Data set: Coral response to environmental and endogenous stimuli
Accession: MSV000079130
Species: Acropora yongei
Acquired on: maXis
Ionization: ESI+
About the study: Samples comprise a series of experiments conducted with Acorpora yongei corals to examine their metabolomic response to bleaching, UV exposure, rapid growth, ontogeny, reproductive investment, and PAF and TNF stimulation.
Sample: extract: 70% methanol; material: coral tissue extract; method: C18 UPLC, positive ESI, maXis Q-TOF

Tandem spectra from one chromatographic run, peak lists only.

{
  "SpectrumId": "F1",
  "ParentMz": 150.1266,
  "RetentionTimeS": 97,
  "data": [[90.905, 480], [91.053, 713], [94.070, 1001], [104.046, 933], [107.071, 1550], [116.931, 604], [118.980, 727], [120.082, 535], [120.142, 261], [121.086, 453], [122.056, 672], [122.100, 549], [134.098, 4787], [134.942, 644], [135.104, 9999], [136.103, 672], [150.127, 1152]]
}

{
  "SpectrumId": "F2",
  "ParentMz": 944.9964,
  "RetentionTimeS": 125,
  "data": [[107.965, 3220], [149.892, 2542], [448.469, 1864], [481.411, 1412], [546.807, 2768], [922.017, 1694], [924.206, 1638], [945.004, 9999]]
}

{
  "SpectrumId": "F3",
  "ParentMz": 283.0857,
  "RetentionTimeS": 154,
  "data": [[98.065, 1067], [119.034, 1755], [136.061, 9999], [136.940, 774], [136.986, 207], [137.063, 1617], [137.180, 568], [138.065, 688], [143.069, 551], [157.109, 379], [160.982, 792], [163.033, 774], [164.955, 1153], [183.063, 637], [186.118, 929], [197.928, 929], [207.058, 809], [211.260, 1050], [211.987, 912], [218.871, 671], [219.024, 671], [221.040, 809], [231.933, 602], [234.989, 774], [236.939, 998], [237.163, 1050], [243.236, 1084], [244.890, 809], [247.970, 671], [253.063, 688], [259.906, 1067], [270.114, 602], [272.070, 1084], [273.135, 619], [279.762, 361], [281.139, 912]]
}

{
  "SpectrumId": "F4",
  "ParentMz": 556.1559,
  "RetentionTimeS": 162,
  "data": [[107.968, 1626], [119.038, 1748], [123.961, 1227], [136.061, 9999], [136.175, 613], [150.097, 1380], [163.072, 1043], [263.095, 889], [280.916, 889], [292.109, 1135], [349.832, 889], [355.122, 1288], [368.072, 1104], [369.252, 1778], [388.958, 1871], [415.002, 1380], [420.293, 1411], [441.819, 1595], [484.202, 1074], [489.788, 1717], [521.895, 1565], [545.971, 951]]
}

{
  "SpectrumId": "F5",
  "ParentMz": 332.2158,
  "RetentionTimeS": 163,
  "data": [[112.050, 1723], [127.125, 1406], [129.101, 9999], [130.103, 1459], [136.063, 1432], [140.081, 1485], [143.118, 1379], [147.048, 1485], [168.103, 1698], [170.112, 1830], [171.126, 1432], [185.180, 1777], [199.179, 3396], [203.099, 1538], [226.153, 4641], [227.169, 1644], [230.958, 2627], [239.233, 1538], [240.132, 2467], [253.237, 1538], [255.146, 1459], [257.173, 1512], [257.201, 2944], [258.916, 1830], [262.092, 1512], [265.986, 1512], [268.168, 2042], [269.111, 1617], [269.134, 1512], [271.057, 1830], [275.895, 1698], [285.087, 1936], [285.884, 1459], [298.016, 1671], [300.163, 1565], [304.155, 1459]]
}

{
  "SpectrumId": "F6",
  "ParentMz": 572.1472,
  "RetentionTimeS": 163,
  "data": [[112.052, 1435], [114.005, 478], [117.955, 1291], [124.991, 1053], [127.051, 957], [136.057, 1507], [152.055, 9999], [153.036, 957], [153.059, 1459], [155.097, 383], [193.078, 1244], [205.914, 1316], [207.075, 2009], [217.082, 669], [226.117, 861], [231.124, 383], [235.120, 1363], [327.141, 718], [327.995, 957], [337.107, 1148], [337.188, 1005], [355.096, 885], [355.227, 814], [391.836, 1459], [401.053, 1053], [410.401, 407], [416.093, 933], [427.048, 1339], [445.259, 1698], [471.119, 885], [485.929, 814], [552.346, 431]]
}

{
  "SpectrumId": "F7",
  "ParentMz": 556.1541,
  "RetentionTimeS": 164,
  "data": [[134.998, 697], [136.061, 9999], [137.064, 723], [152.049, 464], [185.172, 878], [197.025, 477], [202.065, 723], [204.082, 710], [207.081, 1200], [217.088, 581], [225.092, 1290], [226.081, 581], [234.094, 581], [267.074, 555], [278.147, 645], [305.104, 606], [314.212, 606], [324.185, 568], [326.148, 723], [332.084, 684], [336.238, 658], [342.714, 826], [350.893, 581], [352.868, 568], [378.201, 542], [378.665, 994], [435.857, 568], [444.919, 710], [466.013, 581], [472.805, 632], [477.455, 839], [484.280, 645], [488.261, 606], [540.738, 813], [554.246, 490], [554.317, 477]]
}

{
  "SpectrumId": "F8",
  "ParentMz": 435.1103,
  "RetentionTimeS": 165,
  "data": [[98.023, 798], [117.099, 952], [121.101, 714], [135.037, 854], [136.062, 9999], [136.975, 756], [143.079, 728], [147.060, 798], [158.905, 1050], [167.088, 686], [188.119, 756], [197.126, 658], [199.134, 770], [201.088, 728], [216.083, 2241], [217.055, 840], [225.083, 588], [251.019, 1078], [258.138, 672], [266.119, 1289], [275.145, 882], [297.058, 616], [305.055, 602], [332.077, 784], [332.182, 812], [333.078, 728], [342.183, 714], [345.878, 770], [362.405, 924], [373.844, 784], [387.073, 602], [413.252, 686], [414.111, 826], [414.694, 616], [421.731, 756], [433.165, 1008]]
}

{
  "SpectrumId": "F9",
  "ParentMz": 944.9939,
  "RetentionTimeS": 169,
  "data": [[424.486, 9999], [447.955, 2353], [798.865, 6321], [821.112, 3675], [858.015, 6619], [944.999, 5145]]
}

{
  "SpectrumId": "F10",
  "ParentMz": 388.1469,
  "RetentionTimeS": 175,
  "data": [[99.094, 1908], [144.069, 1691], [147.053, 1352], [149.036, 1401], [154.048, 1183], [157.017, 1328], [162.077, 1377], [173.092, 1377], [181.009, 1328], [181.054, 1522], [186.102, 1183], [199.112, 1449], [201.119, 1570], [207.112, 1305], [212.930, 1232], [214.132, 1883], [232.069, 1691], [232.931, 1256], [237.013, 1305], [238.079, 1232], [246.081, 1305], [251.124, 1183], [258.110, 1208], [259.163, 1594], [271.111, 2610], [272.103, 3864], [278.121, 1522], [285.178, 1618], [294.164, 1498], [299.072, 1183], [319.882, 1401], [320.819, 1401], [355.111, 1377], [370.133, 1666], [385.907, 1328], [388.145, 9999]]
}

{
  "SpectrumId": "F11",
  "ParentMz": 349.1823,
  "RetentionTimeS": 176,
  "data": [[100.022, 1244], [113.060, 1169], [115.083, 995], [120.078, 1194], [129.066, 1219], [134.075, 1244], [137.082, 970], [145.021, 1045], [151.116, 1343], [152.941, 721], [158.963, 1119], [161.960, 945], [162.029, 1393], [175.008, 995], [183.060, 1343], [185.124, 970], [190.197, 1094], [194.136, 1368], [213.054, 870], [214.909, 1294], [221.115, 1244], [223.081, 846], [225.764, 1517], [227.103, 1418], [229.123, 1020], [235.090, 995], [239.079, 1318], [240.170, 1119], [241.801, 1219], [255.062, 1567], [267.127, 1020], [298.105, 1020], [307.190, 1617], [308.681, 1791], [315.183, 1268], [349.183, 9999]]
}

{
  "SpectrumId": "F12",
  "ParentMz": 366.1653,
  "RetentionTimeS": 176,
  "data": [[105.068, 950], [112.084, 972], [116.073, 907], [120.079, 1555], [129.072, 1252], [129.103, 1144], [136.075, 9999], [141.053, 929], [141.105, 1058], [156.058, 1102], [158.064, 907], [161.128, 1188], [175.095, 1404], [191.128, 1231], [197.126, 1144], [200.953, 994], [219.075, 1080], [220.095, 1252], [228.930, 972], [231.097, 1080], [248.933, 1144], [249.886, 907], [250.109, 929], [255.053, 950], [269.150, 1252], [270.910, 929], [271.054, 1361], [272.116, 1058], [277.139, 1015], [280.106, 1144], [282.114, 950], [289.151, 1382], [294.143, 950], [303.147, 950], [319.843, 929], [332.157, 1015]]
}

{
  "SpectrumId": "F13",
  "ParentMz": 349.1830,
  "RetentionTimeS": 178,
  "data": [[103.054, 1466], [107.054, 1936], [109.064, 1671], [116.089, 1671], [129.100, 2697], [138.056, 2287], [140.084, 1495], [143.031, 1759], [156.890, 1232], [166.084, 1378], [170.060, 1788], [178.076, 1700], [187.931, 1671], [188.917, 1437], [197.131, 1437], [199.014, 1642], [199.995, 1788], [203.097, 1759], [207.104, 1173], [209.134, 1671], [211.072, 1583], [215.061, 1788], [216.080, 1877], [217.129, 1232], [227.097, 1261], [237.123, 1554], [237.915, 1319], [238.062, 1261], [239.107, 1437], [274.139, 1378], [284.177, 1466], [289.147, 1290], [309.903, 1525], [324.200, 1232], [337.367, 1495], [349.183, 9999]]
}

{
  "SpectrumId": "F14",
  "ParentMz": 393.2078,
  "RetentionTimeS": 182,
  "data": [[116.070, 723], [120.083, 723], [121.064, 908], [126.055, 707], [134.042, 831], [147.077, 738], [150.947, 862], [164.108, 1108], [200.913, 723], [211.147, 785], [214.906, 662], [216.130, 1000], [225.164, 831], [227.920, 769], [231.073, 846], [234.087, 1016], [243.065, 815], [254.941, 908], [255.056, 707], [258.916, 815], [259.051, 692], [276.894, 831], [280.896, 707], [281.113, 892], [282.917, 738], [283.876, 831], [286.982, 738], [305.122, 1077], [312.149, 969], [318.198, 723], [334.249, 800], [338.871, 723], [358.035, 1000], [370.301, 815], [384.131, 877], [393.211, 9999]]
}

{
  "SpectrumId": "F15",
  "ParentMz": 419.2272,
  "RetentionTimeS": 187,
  "data": [[94.066, 1636], [112.088, 2005], [120.079, 3147], [130.063, 1789], [136.973, 1666], [139.072, 1666], [144.071, 1759], [161.093, 1636], [169.131, 9999], [170.093, 1944], [170.135, 2871], [174.971, 1666], [175.103, 4443], [195.116, 1821], [197.125, 4043], [198.130, 4289], [201.142, 1821], [217.131, 6171], [223.027, 1852], [233.104, 2284], [239.039, 2160], [252.905, 1728], [256.169, 1789], [257.071, 1975], [258.912, 1698], [272.159, 3147], [305.170, 1605], [310.888, 1698], [312.898, 1882], [320.844, 1636], [332.897, 1852], [333.903, 2005], [344.192, 1698], [357.237, 1698], [364.051, 1636], [376.821, 1636]]
}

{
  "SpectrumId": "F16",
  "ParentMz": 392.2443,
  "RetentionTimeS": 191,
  "data": [[120.086, 996], [147.113, 867], [155.115, 828], [172.096, 1527], [173.131, 737], [199.103, 750], [205.087, 750], [214.116, 841], [243.128, 879], [256.080, 750], [257.164, 879], [271.181, 879], [273.135, 815], [288.207, 763], [289.919, 854], [298.188, 1474], [298.686, 1500], [299.189, 828], [299.692, 867], [309.377, 828], [317.697, 892], [321.211, 750], [326.699, 1784], [332.222, 776], [334.227, 867], [334.717, 1410], [335.218, 854], [343.720, 2458], [344.223, 789], [356.376, 1035], [363.215, 879], [369.302, 1113], [382.151, 763], [383.735, 1113], [384.942, 789], [392.244, 9999]]
}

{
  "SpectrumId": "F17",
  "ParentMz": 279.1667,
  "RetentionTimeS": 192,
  "data": [[93.069, 614], [96.045, 745], [98.065, 706], [103.056, 1699], [116.927, 810], [120.080, 9999], [120.889, 353], [121.088, 1438], [123.043, 771], [130.063, 444], [130.998, 601], [133.933, 758], [147.043, 941], [147.065, 379], [156.885, 666], [167.053, 693], [167.915, 719], [170.970, 784], [173.013, 654], [175.090, 497], [185.926, 457], [191.985, 457], [193.892, 680], [194.111, 889], [194.941, 431], [202.944, 497], [219.125, 758], [234.934, 562], [248.943, 666]]
}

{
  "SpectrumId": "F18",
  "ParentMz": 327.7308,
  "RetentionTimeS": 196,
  "data": [[95.084, 1516], [110.068, 1545], [120.082, 1866], [127.037, 1778], [129.101, 1545], [130.063, 1749], [132.998, 1575], [140.147, 1341], [143.118, 4577], [144.103, 3149], [145.105, 1487], [147.048, 1428], [153.109, 2099], [159.088, 1341], [161.129, 4985], [177.919, 1428], [179.123, 1312], [183.144, 1516], [185.165, 1371], [189.089, 1457], [195.102, 1575], [226.159, 1487], [227.175, 2915], [230.931, 1457], [241.130, 1487], [244.912, 2274], [250.115, 1457], [258.179, 9999], [262.924, 1604], [262.947, 1778], [266.151, 1545], [269.144, 1661], [278.941, 1371], [280.992, 1457], [287.093, 1487], [287.950, 1604]]
}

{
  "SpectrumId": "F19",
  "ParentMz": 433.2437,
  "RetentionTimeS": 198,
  "data": [[96.888, 967], [109.100, 1086], [116.069, 1488], [119.019, 878], [120.079, 9999], [121.079, 878], [126.056, 848], [129.096, 893], [144.105, 967], [157.104, 1027], [164.087, 863], [167.155, 937], [169.133, 7441], [170.139, 2053], [171.140, 863], [175.119, 863], [185.088, 893], [185.128, 1056], [189.122, 4331], [195.119, 848], [197.127, 5180], [198.131, 937], [210.012, 1012], [217.132, 8378], [218.133, 1295], [240.163, 967], [245.127, 3808], [246.134, 893], [282.124, 982], [286.176, 2634], [287.178, 1592], [289.120, 908], [321.932, 937], [330.917, 1101], [363.162, 923], [388.930, 863]]
}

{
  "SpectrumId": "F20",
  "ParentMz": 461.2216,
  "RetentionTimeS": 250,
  "data": [[105.072, 1482], [110.073, 1452], [120.080, 9999], [123.041, 1452], [132.075, 1937], [149.058, 1766], [156.076, 2878], [158.955, 1339], [159.089, 3332], [173.010, 1225], [180.150, 1424], [183.109, 1623], [224.102, 1396], [232.030, 1367], [239.150, 1482], [267.150, 2763], [269.134, 1510], [275.059, 1452], [277.030, 1282], [286.154, 1510], [306.158, 1396], [324.135, 1367], [325.046, 1311], [330.186, 1254], [330.924, 1311], [342.160, 3874], [349.158, 1254], [364.184, 1254], [370.879, 1225], [379.858, 1339], [391.171, 1681], [396.875, 1623], [400.866, 1452], [413.872, 1311], [417.280, 1510], [422.197, 1367]]
}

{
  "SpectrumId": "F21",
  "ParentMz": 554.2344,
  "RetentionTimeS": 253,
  "data": [[107.986, 707], [109.062, 745], [115.967, 681], [137.059, 1118], [151.074, 655], [161.101, 745], [162.922, 784], [178.996, 732], [181.090, 720], [185.140, 745], [203.074, 694], [203.176, 771], [213.165, 668], [231.173, 1221], [241.167, 643], [249.183, 2634], [250.185, 771], [259.179, 643], [277.179, 9999], [278.184, 925], [291.980, 745], [295.883, 707], [351.219, 3869], [359.871, 758], [364.213, 1658], [368.168, 655], [369.230, 1067], [372.365, 745], [411.245, 681], [435.061, 771], [437.059, 668], [444.849, 810], [478.161, 668], [497.212, 668], [497.771, 655], [551.314, 784]]
}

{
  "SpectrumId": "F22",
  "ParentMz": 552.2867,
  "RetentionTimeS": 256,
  "data": [[125.002, 754], [129.098, 912], [139.075, 947], [156.061, 1333], [184.073, 9999], [185.077, 2280], [240.898, 754], [249.163, 1000], [249.191, 737], [268.149, 737], [277.176, 737], [280.166, 1140], [291.983, 895], [306.702, 859], [309.115, 719], [320.958, 983], [330.190, 1070], [353.093, 789], [372.802, 929], [380.058, 912], [389.124, 825], [398.392, 877], [401.891, 912], [415.355, 684], [416.926, 684], [418.904, 719], [428.357, 702], [431.866, 1175], [454.980, 772], [463.274, 1017], [463.368, 737], [469.492, 754], [534.257, 719], [545.168, 702], [549.222, 877], [550.319, 807]]
}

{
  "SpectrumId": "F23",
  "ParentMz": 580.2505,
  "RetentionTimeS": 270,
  "data": [[125.098, 1955], [132.084, 1481], [135.007, 1843], [135.083, 1481], [137.057, 3379], [145.102, 1368], [160.984, 1424], [169.098, 1564], [183.146, 1843], [189.122, 1452], [201.130, 1509], [205.128, 1732], [212.961, 1368], [247.942, 1229], [257.185, 2012], [260.051, 2680], [265.169, 1537], [285.189, 2012], [286.183, 1257], [303.194, 9999], [304.199, 4609], [347.034, 1564], [359.840, 1592], [377.230, 4245], [378.237, 1871], [380.049, 1312], [390.233, 2961], [393.177, 1285], [395.235, 3017], [419.918, 1704], [420.256, 1509], [433.807, 1340], [433.840, 1620], [457.180, 1537], [493.265, 1312], [522.326, 1424]]
}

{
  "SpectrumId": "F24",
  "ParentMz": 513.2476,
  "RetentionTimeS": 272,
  "data": [[107.966, 1553], [117.058, 1196], [120.080, 8754], [121.033, 1221], [121.077, 2264], [144.059, 1476], [158.963, 1323], [159.087, 1501], [160.078, 3767], [163.092, 1527], [167.142, 1399], [170.060, 1323], [171.115, 1450], [171.154, 1272], [176.087, 1654], [184.066, 1424], [202.085, 9999], [203.089, 1196], [219.112, 4733], [221.122, 1628], [223.914, 1628], [261.108, 1171], [267.150, 3842], [290.879, 1527], [291.008, 1424], [307.912, 2086], [325.405, 1247], [374.375, 1933], [374.980, 1323], [379.258, 1424], [397.391, 1297], [399.087, 1476], [413.127, 1297], [417.231, 1221], [424.242, 1476], [483.270, 1221]]
}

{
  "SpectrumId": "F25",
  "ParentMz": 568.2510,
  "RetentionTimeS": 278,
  "data": [[106.051, 278], [109.066, 296], [111.046, 578], [129.103, 278], [137.058, 1516], [165.088, 291], [173.019, 464], [173.079, 346], [179.109, 688], [193.126, 273], [203.179, 501], [213.163, 451], [221.199, 278], [231.172, 988], [232.175, 464], [249.181, 2788], [250.189, 610], [255.081, 282], [277.180, 9999], [278.183, 2286], [278.715, 378], [279.185, 606], [280.192, 287], [295.190, 747], [337.214, 278], [351.217, 3938], [352.217, 1489], [353.220, 301], [364.210, 679], [365.211, 414], [383.241, 2373], [384.249, 760], [405.073, 341], [431.192, 305], [489.709, 296], [539.175, 291]]
}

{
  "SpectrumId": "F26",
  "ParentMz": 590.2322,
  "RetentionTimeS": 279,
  "data": [[104.109, 1252], [123.080, 939], [137.059, 881], [172.072, 861], [184.069, 1056], [208.000, 1605], [236.049, 939], [241.155, 1506], [249.178, 998], [266.018, 978], [277.176, 2093], [282.038, 920], [287.124, 978], [333.006, 1037], [352.240, 1194], [358.905, 978], [362.894, 861], [381.253, 861], [383.171, 1174], [405.223, 9999], [406.237, 2309], [423.230, 1389], [424.234, 1213], [429.152, 959], [447.172, 998], [453.173, 1448], [458.522, 1076], [463.967, 939], [469.358, 1056], [485.179, 920], [490.806, 978], [503.215, 1996], [504.806, 998], [506.825, 861], [509.364, 1037], [532.243, 998]]
}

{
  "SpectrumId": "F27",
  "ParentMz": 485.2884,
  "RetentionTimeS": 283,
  "data": [[135.081, 2978], [163.112, 2697], [168.912, 3203], [175.150, 3147], [197.081, 2472], [207.098, 3820], [208.104, 2529], [241.191, 2810], [251.120, 2472], [253.133, 2866], [258.874, 2359], [265.143, 2416], [277.106, 2359], [293.225, 2978], [300.912, 2359], [307.144, 3427], [308.153, 2754], [312.873, 3708], [337.257, 2416], [342.368, 2978], [345.139, 3484], [389.861, 2866], [394.892, 3034], [397.458, 2529], [398.121, 4382], [399.047, 3484], [401.045, 3989], [412.283, 9999], [413.248, 3371], [413.292, 2472], [430.301, 5844], [431.292, 3091], [437.912, 2529], [442.182, 2866], [461.172, 2641], [470.342, 2978]]
}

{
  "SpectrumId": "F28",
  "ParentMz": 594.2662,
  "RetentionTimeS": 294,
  "data": [[91.057, 729], [95.084, 908], [123.089, 935], [132.104, 1485], [135.081, 991], [137.060, 1402], [141.091, 757], [159.081, 853], [159.113, 908], [161.131, 976], [173.021, 770], [175.143, 757], [177.093, 784], [185.134, 1100], [187.115, 922], [193.106, 839], [195.102, 908], [201.129, 1045], [206.127, 743], [239.193, 991], [257.182, 991], [260.051, 770], [267.175, 770], [275.215, 812], [284.157, 784], [285.188, 3012], [303.193, 9999], [304.196, 2462], [305.204, 2407], [306.204, 770], [377.235, 7426], [378.233, 2049], [409.254, 2394], [410.257, 784], [466.397, 743], [576.367, 770]]
}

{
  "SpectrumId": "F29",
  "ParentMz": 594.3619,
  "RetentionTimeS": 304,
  "data": [[104.070, 2069], [104.109, 2241], [129.100, 2103], [132.095, 2103], [137.064, 2137], [163.115, 2311], [168.086, 1655], [173.024, 1793], [178.107, 1586], [186.083, 2448], [188.923, 1655], [202.066, 1517], [203.145, 1999], [226.084, 1723], [250.188, 1759], [253.143, 1413], [271.188, 1723], [279.207, 2069], [302.880, 1759], [321.846, 2207], [350.170, 2379], [378.217, 1999], [385.907, 1759], [389.143, 1448], [411.204, 1655], [411.257, 1793], [445.117, 1483], [492.832, 2035], [494.335, 1483], [498.250, 1551], [506.350, 1621], [517.132, 1793], [544.173, 1897], [577.175, 1759], [577.356, 1723], [594.359, 9999]]
}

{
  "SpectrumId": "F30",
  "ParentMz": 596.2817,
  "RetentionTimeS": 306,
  "data": [[104.109, 1797], [132.106, 1655], [133.074, 1067], [133.102, 1032], [137.061, 2259], [139.072, 871], [163.145, 890], [165.132, 1032], [184.082, 1210], [189.128, 1067], [189.172, 1067], [241.189, 908], [243.048, 1103], [244.093, 925], [259.208, 1174], [262.938, 961], [267.149, 925], [277.225, 908], [305.211, 9999], [306.218, 3398], [309.059, 978], [333.097, 1014], [336.691, 890], [363.884, 871], [365.895, 871], [379.177, 978], [379.245, 7475], [381.269, 1388], [391.002, 943], [411.274, 1761], [413.264, 997], [438.871, 1067], [462.011, 1139], [489.872, 943], [507.336, 1442], [594.365, 5268]]
}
